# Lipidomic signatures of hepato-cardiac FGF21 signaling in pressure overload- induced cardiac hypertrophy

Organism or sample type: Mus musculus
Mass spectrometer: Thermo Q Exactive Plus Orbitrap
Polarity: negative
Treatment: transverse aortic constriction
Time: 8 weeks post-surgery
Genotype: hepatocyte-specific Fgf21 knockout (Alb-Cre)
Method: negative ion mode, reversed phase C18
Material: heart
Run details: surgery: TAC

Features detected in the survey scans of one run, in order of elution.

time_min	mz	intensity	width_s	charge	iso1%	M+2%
6.41	182.986	6.6e4	4	-	-	-
6.41	308.998	6.1e4	7	-	-	-
6.43	210.848	1.2e5	3	-	-	-
6.43	869.567	8.6e4	7	-	-	-
6.43	207.004	7.2e4	8	-	-	-
6.43	206.988	7.1e4	18	-	-	-
6.43	209.003	6.9e4	6	-	-	-
6.43	236.930	6.8e4	7	-	-	-
6.43	820.542	6.7e4	8	-	-	-
6.43	605.063	5.8e4	7	-	-	-
6.44	176.858	1.2e5	4	-	-	-
6.44	192.988	9.0e4	13	-	-	-
6.44	966.553	7.3e4	9	-	-	-
6.44	265.011	6.8e4	82	-	-	-
6.44	793.559	6.4e4	6	-	-	-
6.44	561.037	5.8e4	5	-	-	-
6.44	615.046	5.8e4	8	-	-	-
6.45	920.566	1.5e5	9	1	50	-
6.45	245.824	8.9e4	9	-	-	-
6.45	497.025	8.8e4	10	-	-	-
6.45	479.034	8.2e4	14	-	-	-
6.45	152.996	7.9e4	42	-	-	-
6.45	339.009	7.5e4	8	-	-	-
6.45	842.548	7.2e4	9	-	-	-
6.45	559.041	6.6e4	45	-	-	-
6.45	1001.507	6.3e4	8	-	-	-
6.45	185.002	6.2e4	7	-	-	-
6.45	242.823	6.2e4	10	-	-	-
6.45	245.004	5.9e4	18	-	-	-
6.45	333.856	5.8e4	7	-	-	-
6.47	336.856	1.2e5	7	-	-	-
6.47	258.901	8.4e4	10	-	-	-
6.47	747.612	7.8e4	5	-	-	-
6.47	353.024	7.2e4	24	-	-	-
6.47	365.024	6.7e4	10	-	-	-
6.47	731.622	6.6e4	9	-	-	-
6.47	726.535	6.4e4	7	-	-	-
6.47	279.006	5.9e4	6	-	-	-
6.47	289.011	5.8e4	12	-	-	-
6.47	313.165	5.8e4	6	-	-	-
6.47	661.032	5.7e4	14	-	-	-
6.48	174.860	3.2e5	14	-	-	-
6.48	178.858	2.8e5	12	-	-	-
6.48	243.824	1.4e5	7	-	-	-
6.48	242.905	1.1e5	11	-	-	-
6.48	786.567	6.8e4	7	-	-	-
6.48	176.070	6.1e4	8	-	-	-
6.48	591.047	6.0e4	11	-	-	-
6.50	772.529	3.2e5	7	1	52	-
6.50	936.455	2.2e5	7	-	-	-
6.50	792.555	1.2e5	12	-	-	-
6.50	763.604	1.1e5	9	-	-	-
6.50	334.855	1.0e5	5	-	-	-
6.50	580.495	8.8e4	6	-	-	-
6.50	330.857	8.6e4	5	-	-	-
6.50	575.053	6.7e4	8	-	-	-
6.50	501.036	6.4e4	45	-	-	-
6.50	443.016	6.0e4	19	-	-	-
6.51	856.511	1.8e5	7	1	39	-
6.51	210.848	1.5e5	8	-	-	-
6.51	176.858	1.1e5	4	-	-	-
6.51	211.849	1.1e5	27	-	-	-
6.51	211.846	8.3e4	10	-	-	-
6.51	710.651	8.2e4	15	-	-	-
6.51	565.049	7.8e4	55	-	-	-
6.51	545.026	7.8e4	16	-	-	-
6.51	603.047	7.4e4	13	-	-	-
6.51	395.035	7.2e4	7	-	-	-
6.51	673.051	7.1e4	34	-	-	-
6.51	475.022	6.2e4	5	-	-	-
6.51	918.460	6.0e4	5	-	-	-
6.52	904.444	3.0e5	9	1	59	18
6.52	886.455	1.6e5	7	1	53	-
6.52	744.564	1.2e5	5	-	-	-
6.52	463.023	1.0e5	9	-	-	-
6.52	236.995	7.4e4	47	-	-	-
6.52	195.006	7.0e4	10	-	-	-
6.52	249.019	6.3e4	10	-	-	-
6.52	533.043	6.1e4	8	-	-	-
6.52	751.042	5.8e4	7	-	-	-
6.54	417.017	6.1e4	12	-	-	-
6.54	252.994	6.1e4	10	-	-	-
6.54	176.886	6.0e4	4	-	-	-
6.54	527.035	5.7e4	18	-	-	-
6.55	792.534	2.9e5	14	-	-	-
6.55	925.400	2.7e5	5	-	-	-
6.55	923.400	1.9e5	6	1	83	-
6.55	919.400	1.7e5	4	-	-	-
6.55	927.402	1.3e5	6	-	-	-
6.55	832.551	8.8e4	8	-	-	-
6.55	293.179	7.4e4	14	-	-	-
6.55	717.057	6.4e4	17	-	-	-
6.55	216.992	6.2e4	16	-	-	-
6.55	597.055	6.2e4	41	-	-	-
6.55	571.040	6.1e4	12	-	-	-
6.55	429.037	5.9e4	14	-	-	-
6.56	922.400	1.6e5	7	-	-	-
6.56	176.858	1.5e5	3	-	-	-
6.56	577.032	8.6e4	14	-	-	-
6.56	331.023	8.5e4	13	-	-	-
6.56	731.073	6.7e4	9	-	-	-
6.56	451.003	6.7e4	8	-	-	-
6.56	285.000	6.6e4	24	-	-	-
6.56	519.027	6.6e4	5	-	-	-
6.56	523.023	5.9e4	6	-	-	-
6.56	553.012	5.8e4	9	-	-	-
6.56	353.201	5.7e4	9	-	-	-
6.57	197.002	9.4e4	48	-	-	-
6.57	311.164	9.4e4	16	-	-	-
6.57	255.233	7.8e4	10	-	-	-
6.57	613.012	7.0e4	8	-	-	-
6.57	489.038	6.1e4	4	-	-	-
6.58	511.040	6.6e4	40	-	-	-
6.58	431.016	6.4e4	30	-	-	-
6.58	949.546	5.9e4	5	-	-	-
6.58	579.065	5.8e4	6	-	-	-
6.60	321.018	7.6e4	35	-	-	-
6.60	633.037	6.4e4	10	-	-	-
6.60	485.025	6.0e4	44	-	-	-
6.60	515.052	5.9e4	10	-	-	-
6.60	297.244	5.9e4	9	-	-	-
6.60	593.044	5.8e4	32	-	-	-
6.61	819.553	2.4e5	11	1	62	-
6.61	561.037	8.6e4	34	-	-	-
6.61	353.005	8.5e4	6	-	-	-
6.61	230.931	8.2e4	31	-	-	-
6.61	160.888	7.0e4	12	-	-	-
6.61	673.032	6.8e4	12	-	-	-
6.61	659.035	5.8e4	28	-	-	-
6.63	916.539	2.7e5	11	1	65	30
6.63	793.536	1.3e5	9	-	-	-
6.63	870.548	1.3e5	10	-	-	-
6.63	405.017	1.1e5	15	-	-	-
6.63	869.538	9.5e4	13	-	-	-
6.63	775.549	8.7e4	6	-	-	-
6.63	983.496	8.0e4	7	-	-	-
6.63	751.531	7.6e4	5	-	-	-
6.63	279.233	7.6e4	8	-	-	-
6.63	643.041	7.3e4	73	-	-	-
6.63	279.007	7.2e4	10	-	-	-
6.63	230.987	7.2e4	11	-	-	-
6.63	238.932	7.2e4	11	-	-	-
6.63	231.005	6.1e4	5	-	-	-
6.64	158.892	3.5e5	35	-	-	-
6.64	951.491	2.5e5	10	1	68	20
6.64	200.939	2.3e5	30	-	-	-
6.64	233.930	1.3e5	13	-	-	-
6.64	756.519	9.8e4	9	-	-	-
6.64	451.039	9.5e4	12	-	-	-
6.64	259.001	8.7e4	37	-	-	-
6.64	262.995	8.6e4	46	-	-	-
6.64	180.889	7.4e4	35	-	-	-
6.64	174.887	7.1e4	9	-	-	-
6.64	212.997	6.6e4	7	-	-	-
6.64	224.996	5.8e4	41	-	-	-
6.66	950.491	1.5e5	11	-	-	-
6.66	154.991	7.5e4	43	-	-	-
6.67	206.942	2.4e5	31	-	-	-
6.67	469.030	8.3e4	45	-	-	-
6.67	541.031	6.7e4	22	-	-	-
6.68	203.940	2.2e5	31	-	-	-
6.68	162.998	7.5e4	34	-	-	-
6.68	688.493	7.1e4	9	-	-	-
6.68	182.986	6.4e4	45	-	-	-
6.70	762.601	2.2e5	33	-	-	-
6.70	868.535	1.2e5	14	-	-	-
6.70	291.007	9.9e4	18	-	-	-
6.70	341.004	9.7e4	44	-	-	-
6.70	235.000	7.5e4	48	-	-	-
6.70	615.046	6.5e4	22	-	-	-
6.70	319.002	6.5e4	19	-	-	-
6.70	267.006	6.2e4	30	-	-	-
6.71	162.887	1.1e5	31	-	-	-
6.71	232.929	6.6e4	14	-	-	-
6.73	204.989	9.1e4	32	-	-	-
6.73	845.598	7.6e4	32	-	-	-
6.73	219.004	7.0e4	17	-	-	-
6.73	497.025	6.6e4	31	-	-	-
6.73	319.039	5.9e4	7	-	-	-
6.74	164.888	1.1e5	30	-	-	-
6.74	696.498	9.3e4	8	-	-	-
6.74	419.033	8.9e4	39	-	-	-
6.74	742.632	8.2e4	42	1	50	-
6.74	303.007	7.5e4	22	-	-	-
6.74	212.997	7.4e4	17	-	-	-
6.74	543.046	6.2e4	37	-	-	-
6.74	391.003	6.2e4	25	-	-	-
6.74	395.015	6.0e4	17	-	-	-
6.75	234.929	8.9e4	30	-	-	-
6.75	708.498	8.5e4	7	-	-	-
6.75	341.858	8.1e4	18	-	-	-
6.75	226.994	7.3e4	33	-	-	-
6.75	371.015	7.0e4	44	-	-	-
6.75	166.890	6.9e4	26	-	-	-
6.75	747.610	6.0e4	10	-	-	-
6.75	356.999	6.0e4	33	-	-	-
6.76	822.567	8.6e4	7	-	-	-
6.76	305.023	6.6e4	33	-	-	-
6.76	569.024	6.6e4	40	-	-	-
6.76	655.041	6.5e4	12	-	-	-
